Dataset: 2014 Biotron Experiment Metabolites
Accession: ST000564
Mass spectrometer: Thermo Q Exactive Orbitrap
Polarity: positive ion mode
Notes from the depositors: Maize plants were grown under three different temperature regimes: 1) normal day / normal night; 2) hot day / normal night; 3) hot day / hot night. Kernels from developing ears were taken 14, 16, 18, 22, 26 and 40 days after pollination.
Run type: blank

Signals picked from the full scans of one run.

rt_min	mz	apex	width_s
0.07	72.081	1.3e5	7
0.07	147.990	9.7e4	2
0.08	191.995	1.4e5	3
0.08	153.054	1.3e5	7
0.08	195.005	1.2e5	4
0.08	174.968	2.2e5	4
0.08	221.993	2.0e5	2
0.08	236.956	1.9e5	5
0.08	137.483	1.9e5	3
0.08	202.970	1.8e5	2
0.08	204.979	1.2e5	13
0.08	202.963	1.1e5	15
0.09	267.902	1.7e5	47
0.09	172.060	1.5e5	5
0.09	116.034	1.2e5	6
0.09	171.065	1.2e5	9
0.09	178.991	1.1e5	3
0.09	166.050	1.0e5	3
0.09	192.086	9.6e4	3
0.09	154.086	8.7e4	9
0.09	216.979	8.3e4	5
0.09	269.897	1.7e5	31
0.09	153.091	1.5e5	22
0.09	139.050	1.3e5	9
0.09	357.870	1.1e5	16
0.10	289.927	1.5e5	29
0.10	174.615	1.2e5	6
0.10	190.071	9.3e4	5
0.11	337.864	9.9e4	17
0.11	130.086	9.9e4	28
0.11	128.034	9.0e4	11
0.11	232.117	8.3e4	3
0.11	155.070	1.7e5	17
0.11	127.112	9.9e4	14
0.11	167.106	6.9e4	2
0.11	128.045	6.8e4	4
0.12	145.000	7.0e4	2
0.12	155.107	1.6e5	27
0.12	164.030	1.2e5	44
0.12	156.977	1.2e5	3
0.12	90.056	1.1e5	18
0.12	142.086	1.0e5	12
0.12	109.101	7.8e4	4
0.12	155.143	7.0e4	4
0.12	142.978	7.0e4	3
0.12	84.081	6.9e4	5
0.12	123.014	6.9e4	2
0.13	139.075	2.0e5	17
0.13	99.081	1.8e5	8
0.13	115.051	1.7e5	20
0.13	111.081	1.7e5	10
0.13	97.065	1.7e5	8
0.13	102.092	1.7e5	18
0.13	112.076	1.6e5	10
0.13	111.056	1.5e5	12
0.13	123.055	1.3e5	9
0.13	100.076	1.3e5	10
0.13	112.051	1.0e5	15
0.13	108.045	1.0e5	8
0.13	127.050	1.0e5	18
0.13	131.574	9.9e4	2
0.13	141.066	9.7e4	8
0.13	114.029	8.8e4	5
0.13	80.050	8.3e4	5
0.13	81.070	8.2e4	3
0.13	113.096	1.2e5	12
0.13	98.060	9.7e4	14
0.13	125.071	7.7e4	9
0.14	136.971	1.7e5	14
0.14	159.065	1.7e5	31
0.14	192.980	1.3e5	28
0.14	160.097	9.2e4	23
0.14	132.065	7.9e4	6
0.14	157.086	2.0e5	19
0.14	139.112	1.1e5	24
0.14	159.113	7.5e4	3
0.15	116.107	1.0e5	11
0.15	214.924	2.0e5	47
0.15	298.833	9.1e4	24
0.15	241.402	7.4e4	6
0.15	173.117	7.1e4	4
0.15	118.968	7.1e4	9
0.15	145.122	6.5e4	3
0.15	244.866	5.5e4	3
0.16	170.914	1.4e5	13
0.16	334.854	1.0e5	14
0.16	173.081	9.4e4	4
0.16	215.922	8.5e4	13
0.16	166.946	8.3e4	10
0.16	215.995	7.9e4	2
0.16	253.950	7.8e4	4
0.16	114.948	7.4e4	3
0.16	242.891	1.7e5	13
0.16	125.096	1.5e5	19
0.16	142.956	1.5e5	4
0.16	244.914	1.0e5	22
0.16	174.112	9.0e4	30
0.16	126.091	8.2e4	3
0.16	233.010	7.1e4	3
0.16	119.090	6.8e4	4
0.16	151.937	6.6e4	7
0.16	359.817	6.6e4	3
0.16	290.912	6.1e4	3
0.17	136.995	1.6e5	7
0.17	203.959	1.6e5	11
0.17	185.154	9.4e4	28
0.17	191.995	9.4e4	11
0.17	165.441	8.0e4	3
0.18	135.056	9.2e4	35
0.18	145.001	8.7e4	41
0.18	174.988	1.1e5	16
0.18	180.943	9.9e4	30
0.18	206.959	8.6e4	15
0.18	238.004	8.2e4	26
0.18	147.938	7.7e4	22
0.18	141.127	6.6e4	3
0.18	99.935	6.5e4	5
0.18	131.574	6.3e4	2
0.18	150.055	5.6e4	2
0.19	229.928	1.8e5	21
0.19	162.992	1.8e5	44
0.19	314.849	1.6e5	29
0.19	171.102	1.5e5	34
0.19	268.890	1.3e5	12
0.19	171.138	1.3e5	27
0.19	291.906	1.2e5	12
0.19	176.968	9.5e4	8
0.19	366.797	7.2e4	2
0.19	144.102	6.9e4	6
0.19	167.106	6.4e4	4
0.19	160.012	1.3e5	5
0.19	196.974	9.8e4	28
0.19	144.947	7.8e4	7
0.19	240.938	7.7e4	3
0.19	172.018	7.6e4	3
0.19	187.096	6.4e4	4
0.20	169.122	9.0e4	22
0.20	106.964	7.1e4	41
0.20	138.954	6.6e4	2
0.20	117.967	1.2e5	51
0.20	113.071	1.0e5	22
0.20	141.983	9.2e4	13
0.20	202.975	8.2e4	9
0.20	121.008	6.7e4	5
0.20	176.984	5.8e4	4
0.21	136.936	1.5e5	21
0.21	142.956	1.4e5	6
0.21	300.872	1.3e5	45
0.21	104.035	1.2e5	23
0.21	221.962	7.9e4	10
0.21	164.892	7.0e4	26
0.21	202.970	6.1e4	2
0.21	146.081	9.4e4	22
0.21	179.967	7.0e4	3
0.22	224.927	1.6e5	42
0.22	278.888	1.1e5	15
0.22	139.018	8.1e4	41
0.22	119.090	7.7e4	5
0.22	180.964	2.1e5	18
0.22	156.978	9.3e4	8
0.22	178.983	8.9e4	10
0.22	139.952	7.7e4	12
0.22	151.073	6.8e4	10
0.23	228.007	7.5e4	24
0.23	162.998	6.5e4	3
0.23	118.957	1.7e5	16
0.23	244.886	1.4e5	47
0.23	123.014	8.0e4	39
0.24	160.012	9.5e4	19
0.24	265.874	7.5e4	15
0.24	416.769	6.5e4	3
0.25	142.004	1.7e5	6
0.25	137.483	8.1e4	4
0.25	228.991	1.7e5	50
0.25	141.915	1.4e5	13
0.25	127.073	1.3e5	54
0.25	111.067	1.2e5	20
0.25	145.122	8.1e4	18
0.25	391.284	7.4e4	21
0.25	159.113	7.0e4	11
0.25	117.092	7.0e4	7
0.25	147.113	6.9e4	4
0.25	138.986	6.0e4	5
0.25	290.913	6.0e4	3
0.25	147.952	5.9e4	5
0.25	198.005	5.6e4	4
0.26	230.935	1.2e5	15
0.26	262.140	8.2e4	45
0.26	155.964	8.0e4	6
0.26	187.097	7.8e4	2
0.26	175.144	6.3e4	7
0.26	173.117	6.2e4	4
0.26	218.186	5.4e4	4
0.26	186.930	2.1e5	50
0.26	202.438	9.0e4	5
0.26	174.447	8.0e4	7
0.26	213.941	7.1e4	24
0.26	154.087	6.0e4	3
0.26	100.076	6.0e4	3
0.27	212.118	9.9e4	25
0.27	240.939	7.1e4	22
0.27	147.941	6.9e4	3
0.27	72.082	6.5e4	2
0.27	173.978	6.2e4	5
0.27	136.996	1.8e5	15
0.27	118.977	1.6e5	11
0.27	176.092	7.9e4	6
0.28	212.957	7.4e4	6
0.28	139.051	6.9e4	19
0.28	131.574	6.6e4	6
0.28	183.962	5.5e4	2
0.28	136.912	1.5e5	6
0.28	118.910	1.4e5	6
0.28	172.019	6.8e4	33
0.28	152.069	6.2e4	11
0.28	128.046	5.2e4	4
0.29	173.081	6.7e4	8
0.29	126.990	5.6e4	5
0.29	182.922	8.8e4	6
0.29	98.937	7.0e4	7
0.29	125.033	6.3e4	9
0.29	191.935	5.5e4	4
0.29	136.920	5.5e4	4
0.29	118.916	5.3e4	3
0.30	163.003	6.5e4	2
0.30	296.899	5.3e4	3
0.30	218.995	5.0e4	2
0.30	141.923	4.9e4	2
0.30	121.051	9.1e4	51
0.30	170.470	7.6e4	3
0.30	141.066	6.4e4	5
0.30	116.108	6.1e4	20
0.30	108.914	6.0e4	5
0.30	207.965	5.1e4	3
0.31	142.956	9.1e4	2
0.32	246.882	1.0e5	47
0.32	217.920	5.0e4	3
0.32	80.050	4.9e4	5
0.32	202.971	6.8e4	6
0.32	140.949	4.3e4	3
0.33	151.009	6.7e4	4
0.33	233.011	6.0e4	3
0.33	147.941	5.5e4	4
0.33	226.069	5.4e4	4
0.33	218.186	4.9e4	5
0.33	126.925	1.1e5	45
0.33	181.002	7.9e4	37
0.33	138.055	7.7e4	32
0.33	188.964	7.0e4	11
0.33	197.463	5.8e4	2
0.33	187.097	5.4e4	15
0.33	173.030	4.9e4	11
0.34	104.108	6.8e4	5
0.34	182.045	6.0e4	12
0.34	118.968	6.0e4	7
0.34	253.951	5.7e4	6
0.34	136.988	5.6e4	5
0.34	172.097	5.5e4	7
0.34	138.954	7.0e4	11
0.34	128.035	6.7e4	3
0.34	128.046	6.5e4	4
0.34	162.998	6.5e4	35
0.34	176.969	5.3e4	4
0.34	147.031	5.2e4	3
0.34	380.887	4.8e4	2
0.35	199.996	5.7e4	6
0.35	124.076	4.9e4	4
0.35	70.013	8.2e4	8
0.35	132.066	4.4e4	2
0.36	149.002	1.0e5	42
0.36	142.956	9.2e4	14
0.36	153.055	6.8e4	8
0.36	163.060	6.7e4	10
0.36	174.447	6.0e4	8
0.36	173.977	5.6e4	3
0.36	283.884	4.5e4	2
0.36	118.957	1.0e5	14
0.36	124.974	5.2e4	3
0.37	131.574	8.1e4	9
0.38	159.992	2.0e5	7
0.38	183.013	8.4e4	7
0.38	298.877	6.8e4	31
0.38	142.966	5.2e4	2
0.38	215.923	6.0e4	9
0.38	101.035	5.6e4	3
0.38	185.024	5.6e4	11
0.39	185.081	5.5e4	4
0.39	204.979	5.0e4	4
0.39	252.922	4.4e4	2
0.39	168.964	8.7e4	21
0.39	165.983	5.8e4	12
0.40	272.881	1.2e5	48
0.40	282.910	1.1e5	20
0.40	280.962	6.4e4	27
0.41	295.897	1.7e5	50
0.41	118.962	1.1e5	50
0.41	156.978	6.5e4	3
0.41	202.976	6.4e4	17
0.41	173.081	5.8e4	9
0.41	98.937	5.2e4	4
0.41	173.117	5.9e4	15
0.42	194.982	9.0e4	42
0.42	166.619	6.6e4	2
0.42	357.871	5.4e4	8
0.42	217.920	5.4e4	3
0.42	119.034	4.2e4	4
0.42	171.065	6.2e4	15
0.42	176.092	5.4e4	10
0.42	167.107	5.3e4	7
0.42	146.958	4.3e4	2
0.43	241.884	7.8e4	25
0.43	155.964	6.3e4	6
0.43	176.969	6.2e4	2
0.43	139.952	5.9e4	14
0.43	173.978	5.3e4	2
0.43	202.971	5.3e4	9
0.43	151.983	4.3e4	3
0.44	247.871	5.2e4	13
0.44	233.011	4.1e4	4
0.44	128.046	5.6e4	8
0.44	253.951	5.2e4	2
0.45	158.045	5.2e4	2
0.45	141.983	6.5e4	7
0.45	124.076	5.5e4	2
0.45	212.957	4.9e4	4
0.46	270.886	9.5e4	28
0.46	159.113	7.1e4	15
0.46	286.855	5.7e4	3
0.46	152.069	5.6e4	7
0.46	132.066	4.8e4	3
0.46	191.972	4.1e4	4
0.46	164.925	5.0e4	8
0.46	177.969	4.5e4	2
0.47	199.169	7.4e4	36
0.47	156.978	5.0e4	6
0.47	128.035	4.7e4	3
0.47	141.066	5.2e4	3
0.47	98.061	4.2e4	8
0.48	185.117	5.6e4	13
0.48	337.865	3.8e4	3
0.48	183.982	8.4e4	4
0.48	166.618	6.1e4	4
0.48	318.792	4.4e4	6
0.48	101.024	4.3e4	3
0.49	170.958	7.6e4	27
0.49	188.128	6.1e4	3
0.49	158.013	4.6e4	4
0.49	162.981	4.5e4	2
0.50	146.082	5.9e4	27
0.50	246.905	4.3e4	4
0.50	217.107	4.1e4	5
0.51	154.942	5.7e4	19
0.51	126.067	4.6e4	7
0.51	278.888	4.2e4	4
0.51	151.983	4.9e4	2
0.52	194.118	6.4e4	35
0.52	172.153	5.0e4	6
0.52	194.992	4.7e4	6
0.52	80.050	4.1e4	2
0.52	159.992	1.6e5	2
0.52	138.980	6.2e4	14
0.52	177.969	6.2e4	4
0.52	206.965	5.7e4	3
0.52	179.064	4.6e4	2
0.52	108.914	4.5e4	4
0.53	136.996	1.1e5	20
0.53	118.977	1.0e5	23
0.53	261.185	8.4e4	43
0.53	215.923	5.4e4	6
0.53	158.045	5.4e4	4
0.53	83.050	4.7e4	10
0.53	286.855	4.2e4	2
0.53	210.061	4.9e4	4
0.53	337.865	4.7e4	2
0.53	169.961	4.7e4	3
0.53	147.938	4.6e4	6
0.53	253.951	4.3e4	3
0.53	188.128	4.2e4	3
0.54	126.990	6.5e4	9
0.54	188.965	5.9e4	4
0.54	151.938	5.0e4	18
0.54	265.874	3.8e4	2
0.54	124.974	5.7e4	6
0.54	186.008	4.6e4	2
0.54	135.067	4.2e4	2
0.56	185.024	7.1e4	21
0.56	357.871	6.0e4	4
0.56	173.080	5.1e4	4
0.56	155.965	5.0e4	3
0.56	180.160	1.8e5	40
0.56	223.963	8.8e4	44
0.56	217.920	5.8e4	8
0.56	127.112	4.6e4	2
0.56	96.056	4.5e4	2
0.56	129.066	4.4e4	2
0.56	124.076	4.2e4	6
0.57	159.917	1.6e5	5
0.57	136.912	9.5e4	4
0.57	119.951	4.7e4	3
0.57	241.974	4.2e4	3
